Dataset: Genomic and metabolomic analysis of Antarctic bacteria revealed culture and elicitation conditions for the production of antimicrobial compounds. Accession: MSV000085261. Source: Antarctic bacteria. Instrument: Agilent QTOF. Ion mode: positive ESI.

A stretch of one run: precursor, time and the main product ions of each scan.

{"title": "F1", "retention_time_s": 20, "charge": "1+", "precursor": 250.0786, "mzs": [53.0360, 55.0276, 63.0236, 81.0440, 81.0546, 83.0625, 93.0591, 108.0417, 119.0397, 133.0755], "intensities": [28, 40, 65, 45, 57, 37, 49, 38, 100, 27]}

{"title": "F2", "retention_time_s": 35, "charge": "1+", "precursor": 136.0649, "mzs": [50.0093, 51.0170, 51.9318, 52.0203, 53.0317, 54.0280, 55.9274, 65.0076, 66.0151, 77.0312], "intensities": [14, 16, 13, 12, 24, 16, 100, 27, 15, 15]}

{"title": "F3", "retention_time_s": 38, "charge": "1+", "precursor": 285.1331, "mzs": [54.0285, 56.0429, 77.0299, 81.0356, 82.0437, 83.0509, 91.0422, 93.0345, 103.0413, 110.0588], "intensities": [60, 100, 64, 70, 98, 100, 20, 61, 47, 29]}

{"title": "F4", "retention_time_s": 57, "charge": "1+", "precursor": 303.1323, "mzs": [89.0372, 115.0532, 116.0551, 140.0475, 167.0542, 167.0703, 193.0727, 205.0698, 205.0816, 206.0800], "intensities": [16, 100, 13, 39, 9, 10, 10, 10, 9, 21]}

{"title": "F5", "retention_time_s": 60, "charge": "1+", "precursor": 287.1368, "mzs": [77.0288, 103.0445, 115.0413, 130.0492, 140.0356, 154.0490, 181.0554, 182.0595, 205.0526, 206.0592], "intensities": [100, 41, 61, 81, 44, 66, 54, 50, 50, 56]}

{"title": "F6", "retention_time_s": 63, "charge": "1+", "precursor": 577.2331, "mzs": [68.0396, 96.0437, 122.0424, 139.0675, 140.0684, 196.0707, 197.0771, 203.0015, 237.0856, 267.1020], "intensities": [6, 38, 8, 100, 7, 14, 5, 5, 7, 5]}

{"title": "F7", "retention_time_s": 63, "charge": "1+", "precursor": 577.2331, "mzs": [68.0383, 96.0421, 122.0419, 123.0496, 139.0676, 140.0703, 172.0242, 196.0741, 267.0945, 272.9903], "intensities": [5, 18, 7, 4, 100, 5, 5, 14, 6, 5]}

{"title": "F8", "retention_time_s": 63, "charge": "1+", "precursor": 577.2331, "mzs": [68.0390, 94.0134, 96.0421, 122.0445, 137.0494, 139.0684, 154.9959, 171.0320, 196.0697, 197.0746], "intensities": [11, 5, 21, 5, 5, 100, 5, 5, 11, 8]}

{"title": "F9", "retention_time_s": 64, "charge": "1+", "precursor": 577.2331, "mzs": [68.0399, 96.0428, 125.0292, 139.0672, 140.0702, 178.0573, 196.0677, 197.0737, 237.0928, 257.0561], "intensities": [8, 59, 5, 100, 8, 6, 17, 9, 4, 6]}

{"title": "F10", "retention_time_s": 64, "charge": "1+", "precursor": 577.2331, "mzs": [66.0230, 68.0402, 96.0430, 98.0474, 122.0443, 139.0668, 140.0673, 171.0356, 196.0717, 203.0009], "intensities": [12, 14, 35, 8, 7, 100, 7, 7, 18, 7]}

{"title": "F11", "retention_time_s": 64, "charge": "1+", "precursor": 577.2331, "mzs": [68.0409, 96.0426, 122.0442, 139.0680, 140.0675, 166.0592, 196.0674, 197.0754, 267.1009, 268.1131], "intensities": [8, 51, 14, 100, 11, 5, 5, 7, 9, 5]}

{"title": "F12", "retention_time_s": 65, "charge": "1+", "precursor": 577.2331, "mzs": [68.0373, 96.0426, 111.0359, 122.0405, 139.0674, 140.0704, 196.0711, 202.9975, 267.1017, 345.0578], "intensities": [14, 36, 5, 5, 100, 6, 18, 6, 4, 5]}

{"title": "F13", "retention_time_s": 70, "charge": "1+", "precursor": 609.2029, "mzs": [68.0381, 96.0412, 125.0536, 139.0672, 140.0516, 171.0347, 173.0269, 196.0704, 221.0953, 267.0974], "intensities": [6, 24, 13, 59, 6, 100, 7, 21, 6, 9]}

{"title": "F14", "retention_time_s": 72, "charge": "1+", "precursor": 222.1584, "mzs": [53.0326, 54.0281, 55.0481, 65.0303, 77.0295, 80.0398, 95.0477, 107.0440, 121.0633, 179.0381], "intensities": [99, 40, 31, 41, 100, 52, 52, 34, 33, 28]}

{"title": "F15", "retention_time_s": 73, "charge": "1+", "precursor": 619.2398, "mzs": [68.0370, 96.0424, 122.0422, 139.0654, 140.0704, 167.0497, 196.0690, 238.0836, 239.0771, 267.0954], "intensities": [25, 23, 12, 100, 7, 7, 11, 8, 9, 7]}

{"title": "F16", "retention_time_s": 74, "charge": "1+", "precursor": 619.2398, "mzs": [66.0288, 86.0622, 96.0568, 97.0560, 118.0295, 138.0605, 139.0841, 195.0715, 196.0872, 238.1001], "intensities": [18, 17, 20, 16, 20, 17, 100, 16, 27, 36]}

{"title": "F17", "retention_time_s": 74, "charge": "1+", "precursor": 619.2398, "mzs": [55.0090, 68.0409, 96.0424, 122.0425, 138.0485, 139.0681, 141.0546, 196.0715, 197.0755, 238.0781], "intensities": [10, 12, 19, 33, 12, 100, 14, 13, 15, 11]}

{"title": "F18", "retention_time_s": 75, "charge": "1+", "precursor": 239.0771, "mzs": [52.0243, 77.0314, 79.0436, 91.0391, 115.0403, 130.0124, 132.0674, 154.0465, 178.0544, 216.0409], "intensities": [72, 82, 73, 39, 100, 52, 54, 47, 51, 40]}

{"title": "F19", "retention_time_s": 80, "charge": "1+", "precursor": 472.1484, "mzs": [73.0548, 81.0261, 96.0327, 98.0450, 122.0402, 146.0583, 171.0279, 195.0644, 238.0564, 251.0709], "intensities": [54, 57, 63, 100, 46, 48, 68, 50, 48, 46]}

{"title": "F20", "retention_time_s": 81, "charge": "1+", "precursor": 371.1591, "mzs": [55.0482, 67.0480, 77.0288, 79.0430, 93.0573, 103.0415, 105.0559, 115.0400, 120.0253, 164.0722], "intensities": [100, 59, 61, 39, 70, 45, 93, 39, 43, 44]}

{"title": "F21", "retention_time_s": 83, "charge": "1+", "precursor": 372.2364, "mzs": [55.0482, 67.0468, 77.0303, 91.0439, 93.0583, 105.0580, 120.0284, 121.0381, 121.0864, 164.0749], "intensities": [64, 100, 96, 85, 81, 77, 49, 64, 46, 80]}

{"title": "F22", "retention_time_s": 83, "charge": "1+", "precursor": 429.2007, "mzs": [56.0426, 67.0479, 79.0430, 91.0427, 98.0849, 128.9052, 159.0969, 162.1045, 234.0798, 261.0525], "intensities": [35, 19, 19, 26, 100, 16, 16, 39, 18, 17]}

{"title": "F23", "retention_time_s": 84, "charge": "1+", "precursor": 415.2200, "mzs": [73.0193, 115.0406, 154.0449, 168.0500, 169.0564, 170.0584, 181.0569, 182.0639, 195.0703, 241.0683], "intensities": [6, 15, 9, 21, 100, 11, 14, 18, 9, 11]}

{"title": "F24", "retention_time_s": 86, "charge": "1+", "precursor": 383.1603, "mzs": [77.0356, 121.0280, 130.0623, 137.0130, 154.0711, 164.1125, 168.0797, 235.1197, 264.0655, 370.0701], "intensities": [100, 19, 91, 13, 45, 30, 29, 37, 35, 50]}

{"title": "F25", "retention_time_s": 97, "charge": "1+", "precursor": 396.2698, "mzs": [53.0351, 55.0534, 59.0491, 91.0556, 95.0483, 95.0588, 107.0606, 117.0718, 167.0713, 184.0585], "intensities": [80, 92, 63, 67, 62, 94, 100, 63, 65, 60]}

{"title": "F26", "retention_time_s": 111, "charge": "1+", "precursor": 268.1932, "mzs": [66.0381, 77.0301, 91.0444, 92.0401, 107.0473, 117.0428, 118.0517, 166.0430, 167.0527, 168.0590], "intensities": [27, 62, 32, 25, 25, 25, 62, 26, 100, 57]}

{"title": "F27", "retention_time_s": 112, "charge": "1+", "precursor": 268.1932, "mzs": [65.0306, 77.0286, 80.0383, 91.0428, 117.0426, 118.0501, 128.0441, 166.0426, 167.0519, 168.0586], "intensities": [17, 34, 16, 41, 18, 71, 26, 17, 100, 51]}

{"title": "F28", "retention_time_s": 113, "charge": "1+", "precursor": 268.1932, "mzs": [51.0161, 77.0299, 91.0451, 115.0396, 117.0421, 118.0519, 128.0469, 166.0460, 167.0541, 168.0594], "intensities": [19, 66, 61, 21, 28, 74, 32, 22, 100, 50]}

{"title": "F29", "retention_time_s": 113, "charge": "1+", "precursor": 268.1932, "mzs": [66.0380, 77.0305, 80.0385, 91.0436, 115.0421, 117.0427, 118.0489, 140.0311, 167.0524, 168.0598], "intensities": [29, 33, 39, 100, 34, 45, 79, 26, 96, 92]}

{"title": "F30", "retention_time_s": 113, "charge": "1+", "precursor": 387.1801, "mzs": [51.0187, 77.0300, 79.0449, 80.0397, 80.0480, 81.0249, 91.0440, 103.0427, 105.0575, 106.0622], "intensities": [5, 56, 37, 5, 4, 3, 5, 17, 100, 5]}

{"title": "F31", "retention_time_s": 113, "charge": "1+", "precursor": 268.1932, "mzs": [77.0298, 80.0399, 91.0426, 92.0447, 104.0356, 107.0472, 117.0413, 118.0501, 167.0524, 168.0590], "intensities": [48, 24, 39, 49, 32, 34, 39, 48, 82, 100]}

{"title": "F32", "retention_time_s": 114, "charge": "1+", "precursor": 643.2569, "mzs": [59.0416, 87.0322, 109.0117, 169.0300, 195.0369, 213.0518, 281.0703, 367.1002, 410.1272, 457.1513], "intensities": [27, 13, 37, 8, 100, 17, 62, 8, 11, 14]}

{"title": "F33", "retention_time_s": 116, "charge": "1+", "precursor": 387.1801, "mzs": [55.0461, 77.0299, 79.0453, 91.0437, 103.0421, 105.0584, 106.0603], "intensities": [3, 49, 51, 8, 21, 100, 9]}

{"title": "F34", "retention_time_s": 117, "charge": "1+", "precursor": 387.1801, "mzs": [51.0175, 53.0299, 65.0297, 77.0291, 79.0450, 80.0475, 91.0447, 103.0435, 105.0581, 106.0636], "intensities": [8, 4, 4, 60, 54, 4, 10, 27, 100, 9]}

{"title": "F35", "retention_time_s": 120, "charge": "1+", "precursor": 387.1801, "mzs": [51.0157, 70.0564, 77.0291, 79.0457, 91.0435, 103.0422, 105.0582, 106.0611], "intensities": [4, 5, 30, 39, 6, 21, 100, 7]}

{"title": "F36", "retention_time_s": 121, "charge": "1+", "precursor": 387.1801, "mzs": [65.0320, 77.0309, 78.0321, 79.0461, 80.0514, 91.0462, 103.0433, 105.0591, 106.0624], "intensities": [3, 37, 4, 46, 5, 4, 21, 100, 8]}

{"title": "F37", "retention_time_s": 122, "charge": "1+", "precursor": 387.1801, "mzs": [51.0179, 77.0302, 79.0455, 91.0432, 103.0428, 105.0589, 106.0639], "intensities": [7, 52, 56, 5, 27, 100, 13]}

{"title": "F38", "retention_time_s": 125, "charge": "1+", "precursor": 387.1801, "mzs": [65.0291, 77.0296, 78.0306, 79.0444, 80.0463, 91.0419, 103.0406, 104.0423, 105.0570, 106.0597], "intensities": [4, 37, 5, 39, 3, 8, 19, 7, 100, 13]}

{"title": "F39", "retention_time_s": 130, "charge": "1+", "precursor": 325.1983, "mzs": [55.0521, 67.0531, 69.0668, 103.0572, 118.0643, 139.0536, 153.0425, 166.0773, 167.0815, 169.0703], "intensities": [100, 20, 44, 8, 11, 13, 7, 16, 18, 22]}

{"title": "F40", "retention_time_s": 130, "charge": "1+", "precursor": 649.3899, "mzs": [62.9816, 104.9897, 177.0492, 178.0483], "intensities": [100, 10, 64, 5]}

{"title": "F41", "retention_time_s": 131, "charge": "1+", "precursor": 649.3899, "mzs": [62.9816, 104.9912, 177.0488, 178.0529, 209.0867, 457.2368], "intensities": [100, 11, 70, 8, 4, 3]}

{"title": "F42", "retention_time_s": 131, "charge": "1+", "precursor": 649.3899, "mzs": [62.9809, 72.0769, 104.9934, 177.0477, 178.0517, 195.0809], "intensities": [100, 4, 11, 59, 4, 4]}

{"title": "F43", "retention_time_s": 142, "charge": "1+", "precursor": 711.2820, "mzs": [85.0249, 109.0639, 165.0278, 174.0071, 181.0689, 195.0626, 281.0979, 282.0971, 284.9856, 367.1312], "intensities": [12, 10, 7, 10, 7, 100, 90, 19, 10, 29]}

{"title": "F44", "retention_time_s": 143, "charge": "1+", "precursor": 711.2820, "mzs": [83.0835, 127.9922, 152.0444, 195.0623, 196.0574, 281.0974, 282.0989, 335.1909, 354.1402, 368.1311], "intensities": [18, 12, 14, 100, 11, 97, 19, 12, 18, 22]}

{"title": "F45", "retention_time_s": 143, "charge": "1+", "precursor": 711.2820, "mzs": [57.0674, 81.0741, 95.0852, 168.0175, 195.0622, 212.2345, 272.1274, 281.0417, 281.0952, 345.1104], "intensities": [26, 30, 20, 51, 59, 23, 25, 17, 100, 18]}

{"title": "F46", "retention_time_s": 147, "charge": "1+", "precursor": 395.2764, "mzs": [77.0376, 84.0812, 91.0527, 98.9809, 104.0584, 107.0845, 108.0736, 119.0839, 120.0901, 152.0645], "intensities": [27, 32, 100, 22, 49, 30, 10, 64, 7, 9]}

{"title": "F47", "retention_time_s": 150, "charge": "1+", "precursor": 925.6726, "mzs": [153.1115, 235.2047, 239.2021, 243.1013, 321.2893, 407.3824, 449.4305, 535.5295, 607.5883, 729.7230], "intensities": [60, 51, 60, 100, 67, 46, 62, 37, 56, 41]}

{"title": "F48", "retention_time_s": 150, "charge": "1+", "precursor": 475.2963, "mzs": [57.0786, 77.0507, 91.0712, 95.0650, 105.0842, 152.0851, 153.0918, 157.0294, 175.0444, 251.0856], "intensities": [100, 26, 11, 11, 12, 11, 19, 7, 7, 13]}

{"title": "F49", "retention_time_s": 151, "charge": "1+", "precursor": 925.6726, "mzs": [109.0845, 153.1147, 195.1689, 235.2052, 239.2050, 243.1048, 408.3813, 729.7231, 730.7264, 907.8074], "intensities": [46, 35, 25, 39, 36, 100, 34, 30, 26, 29]}

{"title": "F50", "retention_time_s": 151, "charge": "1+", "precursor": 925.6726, "mzs": [235.2036, 239.1963, 243.1057, 257.1169, 321.2893, 449.4294, 535.5166, 607.5828, 729.7141, 907.8006], "intensities": [66, 66, 96, 51, 69, 59, 97, 49, 100, 51]}

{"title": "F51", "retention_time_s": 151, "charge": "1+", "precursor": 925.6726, "mzs": [153.0909, 239.1587, 243.0600, 267.1889, 321.2377, 407.3075, 535.4222, 579.4491, 730.5970, 925.6664], "intensities": [36, 29, 28, 20, 18, 22, 17, 23, 18, 100]}

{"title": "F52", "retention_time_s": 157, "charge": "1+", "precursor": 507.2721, "mzs": [55.0515, 86.0653, 105.0721, 106.0730, 133.1026, 136.0597, 146.0956, 149.0934, 174.1232, 284.0852], "intensities": [61, 50, 92, 36, 29, 51, 50, 29, 100, 23]}

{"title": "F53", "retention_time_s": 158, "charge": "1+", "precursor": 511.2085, "mzs": [55.0468, 57.0617, 79.0455, 81.0357, 85.0178, 88.0093, 107.0730, 175.1085, 198.1925, 221.0816], "intensities": [34, 100, 44, 45, 74, 33, 30, 68, 29, 24]}

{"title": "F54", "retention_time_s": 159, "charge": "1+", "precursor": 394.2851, "mzs": [55.0479, 83.0758, 92.0395, 93.0470, 106.0386, 107.0482, 134.0340, 167.0536, 183.0697, 184.0771], "intensities": [42, 20, 33, 100, 24, 95, 34, 32, 96, 75]}

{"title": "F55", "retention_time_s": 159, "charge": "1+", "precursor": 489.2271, "mzs": [77.0291, 79.0449, 91.0434, 103.0415, 105.0582, 106.0616], "intensities": [17, 12, 6, 7, 100, 9]}

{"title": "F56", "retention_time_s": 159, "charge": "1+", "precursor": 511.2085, "mzs": [57.0271, 59.0434, 67.0457, 81.0578, 88.0662, 105.0568, 118.0491, 167.0861, 233.0856, 233.1258], "intensities": [100, 17, 20, 26, 22, 40, 30, 38, 29, 22]}

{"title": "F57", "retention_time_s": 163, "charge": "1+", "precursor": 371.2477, "mzs": [157.0867, 158.0939, 182.0934, 184.1109, 185.1100, 198.1273, 325.1670, 339.1847, 340.1887, 341.1880], "intensities": [21, 4, 12, 17, 3, 5, 7, 100, 30, 4]}

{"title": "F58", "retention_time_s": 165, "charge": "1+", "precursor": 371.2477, "mzs": [157.0880, 158.0950, 182.0940, 184.1111, 325.1698, 326.1761, 339.1855, 340.1885, 341.1951], "intensities": [10, 8, 8, 13, 5, 5, 100, 27, 5]}

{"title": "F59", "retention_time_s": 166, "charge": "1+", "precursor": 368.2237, "mzs": [65.0369, 92.0486, 165.0669, 180.0795, 181.0816, 204.0780, 217.0844, 218.0934, 219.0941, 339.1830], "intensities": [36, 33, 32, 45, 29, 40, 100, 70, 34, 58]}

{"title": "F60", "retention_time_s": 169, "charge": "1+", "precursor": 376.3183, "mzs": [55.0519, 58.0716, 74.0306, 77.0384, 121.0710, 125.0763, 132.0777, 222.1209, 245.1116, 292.1090], "intensities": [100, 28, 47, 21, 33, 21, 25, 19, 27, 77]}

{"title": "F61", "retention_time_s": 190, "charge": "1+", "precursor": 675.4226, "mzs": [69.0327, 91.0524, 108.0877, 119.0818, 132.0771, 133.0629, 135.0767, 158.0883, 257.1064, 479.2235], "intensities": [100, 37, 42, 42, 25, 55, 65, 36, 81, 55]}

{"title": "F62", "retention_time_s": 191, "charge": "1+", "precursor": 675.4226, "mzs": [57.0369, 73.0274, 83.0470, 91.0552, 93.0662, 105.0662, 249.1022, 381.2199, 395.9474, 406.2316], "intensities": [57, 70, 70, 48, 80, 100, 47, 56, 62, 47]}

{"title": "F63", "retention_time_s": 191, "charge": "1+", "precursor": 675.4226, "mzs": [85.0253, 93.0674, 99.0425, 105.0705, 115.0526, 145.0867, 265.1076, 391.1364, 392.1470, 433.1543], "intensities": [100, 66, 91, 93, 37, 61, 84, 43, 41, 37]}

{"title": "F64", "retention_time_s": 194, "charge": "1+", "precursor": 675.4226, "mzs": [57.0675, 75.0654, 83.0472, 93.0658, 119.0468, 122.0657, 174.1314, 212.1197, 221.1044, 451.7343], "intensities": [26, 23, 30, 100, 29, 41, 28, 32, 24, 41]}
